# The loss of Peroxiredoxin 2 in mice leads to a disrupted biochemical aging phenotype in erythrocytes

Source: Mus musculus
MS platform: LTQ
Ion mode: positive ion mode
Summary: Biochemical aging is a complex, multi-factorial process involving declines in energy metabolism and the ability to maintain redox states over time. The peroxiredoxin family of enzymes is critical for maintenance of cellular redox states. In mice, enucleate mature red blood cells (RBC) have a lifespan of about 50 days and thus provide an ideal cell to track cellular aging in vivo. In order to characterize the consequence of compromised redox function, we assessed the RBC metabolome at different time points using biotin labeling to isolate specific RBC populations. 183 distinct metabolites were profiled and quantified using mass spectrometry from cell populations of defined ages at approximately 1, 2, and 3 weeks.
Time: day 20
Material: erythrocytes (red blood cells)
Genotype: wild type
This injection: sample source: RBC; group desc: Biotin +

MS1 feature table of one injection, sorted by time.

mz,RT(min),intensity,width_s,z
492.0,4.95,1.2e4,4,-
518.2,4.96,5.7e4,2,1
416.7,4.96,3.5e4,2,-
361.2,4.96,2.0e4,4,-
444.2,4.96,1.7e4,3,-
380.4,4.96,1.5e4,4,-
379.5,4.96,1.5e4,4,-
949.1,4.96,1.3e4,3,-
702.6,4.96,1.2e4,3,-
348.0,4.96,6.9e4,2,1
345.1,4.96,6.1e4,3,-
352.2,4.96,4.7e4,2,-
389.2,4.96,3.9e4,2,-
353.4,4.96,3.0e4,3,-
343.7,4.96,2.7e4,2,-
390.2,4.96,2.3e4,4,-
146.2,4.96,1.8e4,5,-
473.5,4.96,1.5e4,6,-
429.2,4.96,1.4e4,5,-
654.9,4.96,1.2e4,4,-
433.3,4.97,7.7e4,2,-
431.3,4.97,6.6e4,2,-
104.2,4.97,6.3e4,2,-
447.4,4.97,5.0e4,2,-
409.2,4.97,3.7e4,9,-
461.4,4.97,2.9e4,2,-
388.2,4.97,2.8e4,2,-
351.2,4.97,2.7e4,5,-
805.8,4.97,2.6e4,4,-
375.3,4.97,2.6e4,2,-
495.6,4.97,2.2e4,3,1
838.5,4.97,2.0e4,3,-
457.2,4.97,1.7e4,4,-
414.2,4.97,1.7e4,5,-
622.5,4.97,1.7e4,3,-
566.6,4.97,1.5e4,3,-
692.2,4.97,1.5e4,2,-
608.5,4.97,1.4e4,1,-
476.3,4.97,1.4e4,4,-
607.4,4.97,1.4e4,13,-
594.3,4.97,1.4e4,4,-
541.2,4.97,1.3e4,5,-
471.3,4.97,1.2e4,8,-
480.8,4.97,1.2e4,5,-
572.4,4.97,1.2e4,5,-
858.4,4.97,1.2e4,5,-
652.8,4.97,1.0e4,6,-
571.2,4.97,9.9e3,4,-
452.3,4.98,1.9e4,3,-
319.2,4.98,1.8e4,5,-
138.2,4.98,1.6e4,5,-
576.2,4.99,3.3e4,3,-
706.2,4.99,2.7e4,2,-
507.5,4.99,1.2e4,3,-
129.1,4.99,5.5e4,95,-
578.3,4.99,1.8e4,2,-
522.2,4.99,1.8e4,2,-
523.1,5.00,3.1e4,2,-
500.3,5.00,2.0e4,3,-
435.8,5.00,1.8e4,3,-
117.2,5.00,1.2e4,13,-
311.2,5.01,8.5e4,2,-
328.2,5.01,4.1e4,3,-
447.2,5.01,3.3e4,2,-
505.4,5.01,2.8e4,4,-
676.3,5.01,2.1e4,2,1
463.0,5.01,1.5e4,2,-
506.5,5.01,1.5e4,4,-
463.9,5.01,6.6e4,2,-
465.0,5.01,4.6e4,2,-
448.2,5.01,3.3e4,2,-
517.4,5.01,2.1e4,3,-
413.5,5.01,2.0e4,5,-
469.3,5.01,1.6e4,4,-
470.3,5.01,1.4e4,8,-
565.3,5.01,1.3e4,4,-
810.5,5.02,4.0e4,4,-
393.3,5.02,2.4e4,12,-
392.3,5.02,1.6e4,3,-
475.5,5.02,1.5e4,2,-
626.5,5.02,9.8e3,5,-
432.1,5.03,4.9e4,2,-
437.3,5.03,4.8e4,2,-
410.2,5.03,4.4e4,6,-
644.0,5.03,1.4e4,6,-
253.2,5.03,8.2e4,2,-
811.1,5.03,6.6e4,5,-
249.2,5.03,5.9e4,4,-
619.3,5.03,1.3e4,4,-
647.1,5.03,1.2e4,6,-
243.2,5.04,7.2e4,2,-
244.1,5.04,4.0e4,13,-
250.1,5.04,3.8e4,4,-
334.1,5.04,2.9e4,3,-
490.3,5.04,1.5e4,11,-
672.4,5.04,1.5e4,5,-
537.2,5.04,1.2e4,3,-
712.2,5.04,1.1e4,3,-
531.6,5.04,1.1e4,2,-
372.3,5.05,5.0e4,2,-
